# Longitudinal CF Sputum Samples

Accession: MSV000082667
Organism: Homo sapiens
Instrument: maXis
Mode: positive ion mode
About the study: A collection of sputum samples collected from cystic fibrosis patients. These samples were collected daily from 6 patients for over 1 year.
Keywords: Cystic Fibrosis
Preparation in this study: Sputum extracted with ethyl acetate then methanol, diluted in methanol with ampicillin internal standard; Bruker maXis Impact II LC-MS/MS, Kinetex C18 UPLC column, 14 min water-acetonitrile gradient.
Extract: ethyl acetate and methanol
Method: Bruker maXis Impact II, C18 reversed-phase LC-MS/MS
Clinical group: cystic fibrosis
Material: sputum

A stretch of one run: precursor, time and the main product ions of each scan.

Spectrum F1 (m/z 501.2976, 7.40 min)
461.2621 100
361.2720 28
462.2698 16
443.2488 15
153.1227 15
362.2813 9
165.0898 7
201.1640 7
331.2935 7
147.1179 6
486.3270 6
499.1987 6
264.2630 6
341.0922 5
477.2300 5
433.1559 5
157.0971 5
269.2267 5
182.1139 5
135.1158 5
191.1732 4
245.1880 4
356.2749 4
501.2997 4
230.1937 4

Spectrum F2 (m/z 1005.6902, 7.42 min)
524.3719 100
525.3768 31
482.3221 12
184.0729 5
504.3081 4
526.3785 4
464.3138 4
524.4446 4
171.1344 3
483.3304 3
104.1054 3
366.1367 3
527.3153 2
310.3084 2
506.3608 2
265.2581 2
138.0551 2
524.5992 2
249.1293 2
547.3533 2
361.2743 2
482.3901 2
105.1057 2
756.8819 2
248.0116 2
392.2943 2
527.3629 2
810.5261 2

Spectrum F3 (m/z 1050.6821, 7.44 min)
524.3723 100
546.3522 54
525.3749 23
547.3555 21
526.3093 17
526.3823 10
1048.7465 10
801.4079 9
1047.7247 9
341.3070 9
1047.7720 8
120.0796 7
560.2644 7
548.3063 7
508.3094 7
527.3156 6
506.3515 6
472.2582 5
582.3138 5
742.5919 5
461.1954 5
184.0741 5
725.3821 5
985.5403 5
331.1744 5
720.6058 5
954.5888 5
527.4048 5

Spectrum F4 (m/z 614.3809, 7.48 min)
138.0545 100
264.2662 90
520.5058 67
204.0880 66
233.1488 41
521.5114 34
502.5024 30
168.0627 26
265.2702 23
186.0737 22
86.0941 17
187.1445 17
126.0533 16
139.0566 15
366.1399 15
282.2785 14
595.4363 14
381.3158 14
503.4953 11
504.5063 10
367.1383 8
483.3571 8
187.0743 7
454.3658 6
179.0751 6
577.4471 6
522.5169 6
256.2744 6

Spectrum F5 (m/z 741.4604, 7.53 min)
184.0719 100
603.5350 74
279.1703 39
120.0807 27
604.5332 20
320.1037 19
683.4950 17
469.2071 15
361.2704 13
207.1107 7
109.1021 6
684.4984 6
321.1053 6
303.0771 5
362.2838 5
363.2863 5
338.1117 5
452.2022 5
537.5229 5
304.0957 4
81.0703 4
322.0973 4
601.5065 4
185.0835 4
235.1088 4
358.2124 4
434.1676 4
203.1799 4

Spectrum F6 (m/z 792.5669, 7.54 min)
605.5495 100
184.0742 53
606.5530 40
352.2831 13
603.5309 10
265.2516 9
604.5394 8
341.2968 8
607.5519 8
86.0951 5
339.2925 4
653.5540 4
185.0726 4
353.2851 3
735.5334 3
506.2928 3
788.5980 3
608.5692 3
605.3240 3
308.3060 3
95.0858 3
554.3758 3
323.2914 2
673.3615 2
761.4299 2
552.2958 2
204.1273 2
315.2708 2

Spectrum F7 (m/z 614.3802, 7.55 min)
138.0554 100
264.2667 73
520.5062 66
204.0865 57
168.0643 48
502.5001 37
366.1393 34
186.0746 23
265.2695 19
521.5063 16
282.2766 14
522.5165 13
252.2678 10
504.5034 9
490.4847 8
139.0624 7
503.5021 7
84.0437 6
187.0864 6
205.0891 5
463.2480 5
313.1257 5
367.1236 5
491.5092 4
280.2628 4
512.3193 4
196.1100 4
418.0484 4

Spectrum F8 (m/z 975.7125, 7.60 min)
510.3908 100
511.3932 20
508.3739 15
466.3282 7
510.2898 6
509.3821 6
264.2694 3
512.4034 3
612.6124 2
312.3206 2
467.3464 2
632.6066 2
630.6093 2
588.8127 1
305.1429 1
631.6083 1
845.9681 1
885.5474 1
930.0229 1
532.3676 1
482.2327 1
613.6151 1
426.0392 1
787.1156 1
104.1024 1
631.6549 1
600.6081 1
388.2746 1

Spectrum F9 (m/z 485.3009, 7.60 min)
445.2690 100
446.2697 13
176.9925 10
145.9955 6
342.3098 6
195.0034 6
312.3238 6
140.0652 6
123.0421 6
341.3029 5
480.2429 4
427.2549 4
461.2377 4
388.1658 3
294.3046 3
214.0834 3
228.9785 3
362.0415 3
405.2500 3
469.3020 3
483.2988 3
295.3158 3
317.0077 3
384.3053 3
374.2803 3
179.1004 3
231.0505 2
364.9627 2

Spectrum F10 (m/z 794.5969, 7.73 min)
184.0736 100
606.5554 24
605.5487 15
607.5548 7
185.0736 6
341.3055 5
733.5081 4
352.2988 4
735.5289 4
264.2703 4
267.2668 3
653.5354 3
342.3119 3
526.3336 3
603.5316 3
366.1356 3
408.2907 3
340.2904 3
736.5322 2
522.2645 2
651.5281 2
265.2701 2
792.5735 2
203.1330 2
188.0821 2
520.5020 2
121.1025 2
655.5709 2

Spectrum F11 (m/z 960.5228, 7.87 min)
237.1208 100
120.0810 26
955.5233 21
960.5367 16
732.3577 15
704.2900 14
889.9913 14
881.8134 14
930.5009 13
792.4213 10
556.2612 9
872.4646 9
441.2080 9
742.8987 9
956.0176 9
375.1282 9
384.1906 9
782.3864 9
881.4680 8
890.4727 8
742.3990 8
783.3978 8
899.4878 8
744.4054 8
759.0365 8
889.1613 8
203.0931 8
586.3260 7

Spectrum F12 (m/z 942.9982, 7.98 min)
366.1374 100
657.2354 71
204.0848 45
562.5146 41
520.5043 40
658.2382 32
274.0885 25
563.5316 23
569.2182 19
292.1082 17
564.5246 17
367.1532 15
528.1923 15
538.5200 15
742.5779 12
844.6127 12
845.6392 12
401.2660 12
530.2736 10
539.5292 10
900.5074 10
565.2598 10
862.5990 9
682.5615 9
660.2476 9
593.7908 9
924.4998 9
506.2051 9

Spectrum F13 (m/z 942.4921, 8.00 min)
366.1388 100
292.1029 47
657.2327 42
274.0940 26
520.5077 25
562.5196 21
658.2386 16
454.1558 16
204.0822 15
569.2179 14
367.1428 12
538.5024 12
168.0632 12
159.0930 10
186.0787 10
257.2504 7
471.4650 7
538.5673 7
845.5883 7
539.5427 7
494.1942 7
502.5210 7
539.5154 7
742.5649 7
629.0225 6
607.3639 6
639.2114 6
731.2697 6

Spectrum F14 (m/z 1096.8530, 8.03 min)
742.5704 100
743.5778 49
744.5620 11
782.5645 9
740.5713 8
768.5908 8
264.1406 7
769.5956 7
795.6256 7
433.2381 7
754.5464 6
366.1326 6
574.3270 5
742.4713 5
204.0813 5
745.3187 5
652.4496 5
1028.8330 5
740.5166 5
760.5070 5
637.6144 5
794.6380 5
643.5776 4
684.5004 4
768.6924 4
744.4863 4
728.2900 4
690.5667 4

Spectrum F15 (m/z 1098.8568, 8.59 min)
768.5824 100
742.5696 52
769.5887 44
743.5580 16
744.5770 16
756.5668 14
770.6009 12
616.4621 12
764.5490 11
555.2906 10
839.6722 10
709.5028 10
725.5525 9
314.2045 9
726.5742 9
1096.7246 9
782.5820 8
343.2397 8
709.5429 8
759.5381 8
1078.6066 8
778.5252 7
766.5862 7
751.3661 7
723.5001 7
794.5941 7
534.4987 7
982.3341 7

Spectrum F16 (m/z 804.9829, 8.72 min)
184.0729 100
802.6634 40
361.2741 23
801.6584 22
749.5129 18
223.1109 9
444.3172 9
495.3623 9
745.4710 8
362.2773 8
387.2842 7
382.2713 6
802.5714 6
625.5099 5
800.6461 5
750.5157 5
643.4276 5
626.5367 5
746.4881 5
120.0882 5
121.0842 4
640.6534 4
664.5781 4
292.0988 4
505.4143 4
605.5441 4
363.2934 4
663.5696 4

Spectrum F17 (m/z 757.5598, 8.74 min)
184.0726 100
362.2763 11
757.5565 9
361.2746 8
613.5541 7
185.0747 4
754.5712 4
612.5487 3
392.2927 3
393.2967 3
614.5547 3
755.5734 2
753.5538 2
697.4929 2
339.2869 2
394.2963 2
363.2776 1
725.5604 1
698.4936 1

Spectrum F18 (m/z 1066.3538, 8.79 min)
703.5775 100
704.5748 47
725.5479 46
184.0738 40
726.5653 26
809.5718 13
705.5792 13
791.6030 10
725.6942 10
959.0398 9
804.5131 8
218.1616 8
727.5612 7
705.6531 7
497.3577 7
727.6968 7
757.5448 7
773.0506 7
795.5939 6
628.3163 6
728.5663 6
746.6092 6
704.7265 5
1062.5842 5
697.5039 5

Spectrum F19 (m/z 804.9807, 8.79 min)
184.0739 100
801.6528 28
802.6703 28
361.2722 24
749.4989 18
223.1048 17
185.0805 11
625.5180 8
745.4849 7
802.5792 6
802.5423 6
747.4865 6
362.2779 6
186.0774 5
664.5698 5
621.4846 5
366.1438 5
387.2807 5
125.1307 5
146.9816 4
416.2878 4
767.9744 4
800.6531 4
574.3530 4
663.5739 4
261.1598 4
200.1634 4
444.3161 4

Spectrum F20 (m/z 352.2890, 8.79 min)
184.0735 100
264.2695 87
265.2746 21
185.0708 13
124.9998 7
85.1062 7
121.0956 5
337.3252 5
186.0769 4
256.2566 4
332.3049 4
283.2647 4
247.2424 3
266.8751 3
247.1299 3
264.3110 3
281.3040 3
166.0556 2

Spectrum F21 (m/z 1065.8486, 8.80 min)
703.5829 100
704.5835 40
725.5574 29
184.0747 26
742.5635 13
744.5599 10
726.5687 8
769.5965 8
705.5804 6
768.6227 6
796.6280 6
655.8524 5
975.9489 5
1048.7051 5
716.5507 5
782.5550 5
502.3037 4
824.6661 4
808.5822 4

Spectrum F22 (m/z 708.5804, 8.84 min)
184.0726 100
185.0764 26
186.0780 11
705.5834 2
125.0007 1

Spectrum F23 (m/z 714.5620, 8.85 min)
184.0735 100
703.5746 13
666.4754 12
185.0785 6
577.5200 6
704.5777 5
667.4841 4
337.2742 3
601.5180 3
339.2830 3
380.2313 2
573.5260 2
712.5341 2
542.4847 2
378.2701 1
652.4694 1
460.2945 1
339.2357 1
575.4947 1
576.5685 1
647.5480 1
146.9830 1
382.2727 1
186.0758 1
436.3276 1
653.4811 1
339.2104 1

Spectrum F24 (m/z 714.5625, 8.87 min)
184.0735 100
703.5732 15
666.4816 11
185.0792 10
577.5192 8
575.4999 7
667.4878 5
542.4895 5
704.5803 4
337.2780 4
576.5005 3
307.1584 2
705.5823 2
714.5538 2
543.4754 2
461.2971 2
276.2045 2
666.5579 1
124.9984 1
576.5658 1
426.3230 1
296.1590 1
281.3062 1
668.5052 1
350.2806 1
653.5958 1
280.2583 1
339.2831 1

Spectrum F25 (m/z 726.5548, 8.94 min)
666.4825 100
542.4889 85
543.4927 35
667.4863 34
726.5609 19
337.2719 17
184.0730 17
146.9803 15
363.2889 10
668.4905 7
585.5218 7
544.4944 6
669.4880 6
339.2869 5
338.2764 5
520.5046 5
364.2645 4
361.2723 3
502.4998 3
586.5281 3
185.0759 3
186.0777 3
364.2875 3
390.2807 3
362.2805 2
521.5091 2
263.2319 1
86.0952 1

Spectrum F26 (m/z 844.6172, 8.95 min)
184.0728 100
785.5441 19
844.6190 17
146.9818 15
786.5378 10
783.5158 9
789.5760 9
661.5662 8
842.6429 6
842.5837 6
787.5423 6
662.5588 4
639.5698 4
784.5256 4
186.0793 4
798.4835 3
165.1634 3
184.1127 3
415.2477 3
640.5657 3
269.1807 3
205.1913 3
787.6061 3
164.9883 3
720.6108 3
573.3559 3
109.0997 3
414.2671 3

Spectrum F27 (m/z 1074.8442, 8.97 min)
742.5697 100
743.5756 37
725.5524 19
683.4911 13
184.0711 12
703.5801 7
744.5843 6
684.5013 4
726.5793 4
724.9874 3
666.4800 3
538.5198 3
740.5158 3
782.5569 3
741.5169 3
816.5789 3
769.7125 3
146.9782 3
680.3795 2
817.6194 2
204.0877 2
727.5796 2
596.6812 2
783.5662 2
720.6040 2
258.1338 2
705.5950 2
163.1084 2

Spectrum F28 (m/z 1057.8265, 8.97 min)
725.5552 100
726.5629 48
666.4816 14
727.5660 7
728.5635 7
768.5874 6
667.4845 5
184.0723 4
496.3512 4
663.5244 4
664.8721 4
809.5824 4
578.4444 3
729.5399 3
571.5820 3
742.8602 3
682.8570 3
742.5666 3
754.5757 3
769.5775 3
742.6851 3
578.3082 3
816.6418 2
468.4456 2
767.5391 2
794.6305 2

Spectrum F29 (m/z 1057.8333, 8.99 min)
725.5558 100
726.5647 44
666.4822 13
727.5704 7
808.6791 6
696.4077 6
496.3693 6
742.6199 5
742.5845 5
794.6022 4
364.2667 4
497.3678 4
342.1925 4
444.2953 4
247.1440 4
728.5710 4
743.5887 4
184.0808 4
808.5821 4
341.2181 3
644.4276 3
731.2137 3
957.5200 3
769.6022 3

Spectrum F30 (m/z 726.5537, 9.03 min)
542.4897 100
666.4814 100
667.4850 39
543.4933 36
726.5591 22
337.2730 20
146.9810 17
184.0727 13
363.2889 8
668.4886 8
544.4966 8
339.2886 7
338.2767 5
86.0955 4
585.5258 4
185.0743 3
390.2804 3
502.4962 3
520.5130 3
669.4780 3
121.1012 2
503.5000 2
279.2619 2
586.5273 2
361.2717 2
364.2650 2
364.2862 2
263.2403 2

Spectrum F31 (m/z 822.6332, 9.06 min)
184.0725 100
820.6165 16
822.6342 15
761.5395 9
185.0747 5
762.5349 4
146.9821 4
763.5596 3
818.5961 3
760.5338 3
759.5208 2
819.6018 2
615.5739 2
617.5810 2
125.0001 1
616.5780 1
86.0945 1

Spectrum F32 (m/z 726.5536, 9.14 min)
542.4897 100
666.4824 98
667.4861 40
543.4937 34
337.2734 32
726.5602 31
184.0734 21
363.2870 20
146.9813 19
668.4893 10
339.2887 8
585.5213 7
185.0756 7
361.2748 6
364.2913 6
390.2769 5
364.2604 5
186.0754 5
520.5014 4
544.5005 4
338.2708 4
292.2986 3
362.2725 3
669.4855 3
279.2648 3
587.5305 2
287.2681 2
586.5493 2

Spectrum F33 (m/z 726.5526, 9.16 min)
666.4821 100
542.4897 90
543.4931 40
667.4850 36
337.2739 27
184.0727 20
726.5628 18
146.9801 13
363.2885 12
585.5246 6
668.4943 6
364.2931 6
544.5002 6
361.2761 5
520.5070 5
390.2749 5
338.2758 5
669.4883 4
86.0970 4
339.2886 4
185.0780 3
186.0772 3
279.2669 3
503.4972 2
586.5332 2
123.1163 2
502.5020 2
521.5103 2

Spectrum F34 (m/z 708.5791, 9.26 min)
184.0728 100
185.0760 28
186.0776 14
124.9997 2
705.5829 1
187.0789 1
706.5824 1

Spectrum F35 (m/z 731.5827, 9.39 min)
184.0729 100
339.2879 24
392.2911 8
589.5515 5
185.0746 5
340.2945 4
728.5508 4
729.5612 4
364.2938 4
587.5375 3
338.2771 3
592.5673 2
591.5663 2
590.5457 2
419.2534 2
307.2977 2
393.2950 2
462.3020 2
308.2928 1
586.5232 1
337.2937 1
588.5392 1
367.3163 1
725.5806 1

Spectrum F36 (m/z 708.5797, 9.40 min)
184.0728 100
185.0761 26
186.0764 11
706.5787 2
124.9989 2
705.5762 1

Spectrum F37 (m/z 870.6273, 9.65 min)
184.0733 100
870.6342 34
811.5613 20
813.5701 17
812.5631 11
665.5958 9
809.5536 9
815.5992 6
688.5724 6
296.0832 5
86.0963 5
687.5751 5
352.2751 5
185.0673 4
868.6068 4
576.5005 4
253.0466 4
827.4874 4
146.9844 4
664.5669 4
689.5117 4
113.1320 4
545.1271 4
104.1055 4
306.9773 4
810.5338 4
683.6481 4
709.5208 4

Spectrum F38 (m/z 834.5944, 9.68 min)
492.4789 100
184.0732 72
264.2695 53
236.2373 41
493.4818 36
816.5830 19
474.4643 16
265.2710 14
834.5908 13
817.5878 13
775.5193 9
475.4657 9
237.2409 8
282.2810 7
651.5233 7
252.2665 7
254.2479 7
494.4824 6
185.0771 6
462.4720 5
776.5275 4
476.4745 4
510.4879 4
832.5795 4
818.5833 4
776.5746 3
652.5281 3
256.2654 3

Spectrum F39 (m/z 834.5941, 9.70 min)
184.0735 100
492.4757 80
264.2697 59
493.4795 34
236.2367 30
474.4649 21
834.6009 18
816.5834 18
817.5834 13
282.2782 12
265.2721 11
651.5355 11
146.9838 8
775.5255 8
237.2404 7
475.4734 7
462.4695 6
252.2692 6
494.4866 6
476.4798 6
832.5726 5
776.5219 5
254.2455 5
654.5197 4
652.5402 4
629.5568 4
818.5847 3
185.0741 3

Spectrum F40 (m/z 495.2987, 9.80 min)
495.2976 100
184.0717 16
98.0637 10
137.0976 10
162.0253 8
363.2124 7
189.0273 7
362.1941 7
419.2791 7
309.1617 6

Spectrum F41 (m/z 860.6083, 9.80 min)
518.4945 100
262.2509 92
519.4966 50
184.0724 49
500.4815 22
842.5977 19
520.4937 13
843.6032 10
250.2529 8
501.4804 8
280.2615 7
502.5122 6
680.5492 6
281.2655 5
263.2591 5
857.7125 5
185.0740 4
488.4841 4
601.5147 4
844.6123 3
677.5522 3
744.5987 2
503.5093 2
592.4570 2
801.5388 2
675.5269 2
146.9808 2
536.5036 2

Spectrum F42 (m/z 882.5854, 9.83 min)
184.0726 100
882.5944 68
880.7159 19
611.5820 8
337.2759 8
605.5771 7
409.2553 6
203.1777 6
361.2751 6
682.4901 6
879.7071 6
303.2262 5
97.0990 5
363.2686 5
124.9973 5
747.6224 5
744.5641 5
335.3097 5
227.1667 4
880.6638 4
742.3858 4
879.8345 4
602.5103 4
702.5523 4
603.5176 4
171.1402 4
702.6584 4
819.6237 4

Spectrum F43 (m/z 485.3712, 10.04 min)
326.2859 100
485.3753 47
375.2066 25
172.0757 20
268.2965 19
327.2856 18
439.3729 13
283.2526 11
382.3838 10
269.2976 9
85.0161 9
328.2803 9
422.3468 8
168.1027 8
263.0811 7
309.2512 7
219.1772 7
380.3444 7
130.0312 6
233.0966 6
283.1859 6
186.1182 6
266.2916 6
127.0565 5
383.3678 5
283.2834 5
483.4613 5
111.1144 4

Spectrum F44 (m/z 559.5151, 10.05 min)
559.5182 100
557.4462 14
311.2954 9
239.1170 7
184.0716 6
344.3172 6
300.2955 5
118.0852 5
557.5132 5
408.3545 4

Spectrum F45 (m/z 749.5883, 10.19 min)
184.0725 100
361.2726 14
185.0759 11
746.6024 6
392.2901 3
747.6093 3
186.0771 3
362.2784 2
611.5337 2
363.2849 2
745.5916 2
307.2986 1
203.1795 1
269.2274 1

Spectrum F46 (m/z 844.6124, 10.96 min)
184.0738 100
844.6223 29
661.5638 19
787.5558 16
785.5629 12
146.9830 11
663.5806 9
788.5733 9
137.1288 6
141.1611 6
205.1877 5
185.0755 5
780.5435 5
306.0152 5
135.1147 4
455.3020 4
842.1945 4
369.1940 4
640.5764 4
522.2530 3
776.2722 3
788.6594 3
786.5768 3

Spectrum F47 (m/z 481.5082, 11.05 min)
481.5071 100
186.2212 30
270.3167 21
214.2480 12
242.2852 7
338.2766 6
147.0762 6
339.2924 6
215.2602 5
340.2823 5
393.2627 4

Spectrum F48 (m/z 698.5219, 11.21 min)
339.2885 100
184.0735 71
364.2592 33
561.5184 12
264.2729 10
279.2660 7
95.0890 7
109.0978 7
265.2676 5
121.1032 4
97.0638 4
266.2887 4
308.2972 4
365.2536 4
123.1249 4
239.2213 4
142.0236 4
515.4883 3
306.2848 3
219.2160 3
500.4767 3
177.1643 3
247.2490 3
135.1137 3
283.2596 3
429.9543 3
502.5311 3
165.1604 3

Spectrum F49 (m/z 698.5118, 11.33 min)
339.2892 100
184.0710 41
561.5208 13
364.2597 13
279.2648 9
313.2738 6
337.2803 6
135.1125 4
95.0863 4
266.2801 4
365.2647 4
159.1010 4
185.0988 4
335.2271 3
242.1170 3
337.3590 3
311.2456 3
223.1283 3
265.2670 3
311.3081 3
79.0421 3
229.0509 3
653.4525 2
464.3552 2
638.6616 2
121.0997 2
263.2399 2
609.5398 2

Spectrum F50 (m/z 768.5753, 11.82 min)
184.0716 100
768.5801 14
710.5021 14
709.5079 13
627.5228 8
339.2881 7
563.5443 5
146.9825 5
626.5125 4
629.5377 4
766.5652 4
625.5164 4
707.4931 4
625.5632 3
727.4520 3
389.3060 3
628.5188 3
86.0971 2
119.0843 2
443.4992 2
164.0037 2
564.5383 2
573.4796 2
343.3031 2
269.2288 2
711.5246 2
199.1482 2
281.2835 2

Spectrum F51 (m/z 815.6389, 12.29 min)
184.0730 100
811.6057 23
812.6017 16
759.5335 14
627.5338 9
752.5297 7
628.5575 7
86.0994 7
813.5947 7
146.9797 7
756.5359 6
606.5527 6
755.4911 5
813.6785 5
628.5230 5
173.1173 5
177.1079 5
207.9914 5
507.3518 5
760.5273 5
629.5405 4
673.5684 4
137.0555 4
754.5743 4
711.6212 4
758.5408 4
228.0879 4
387.1829 4
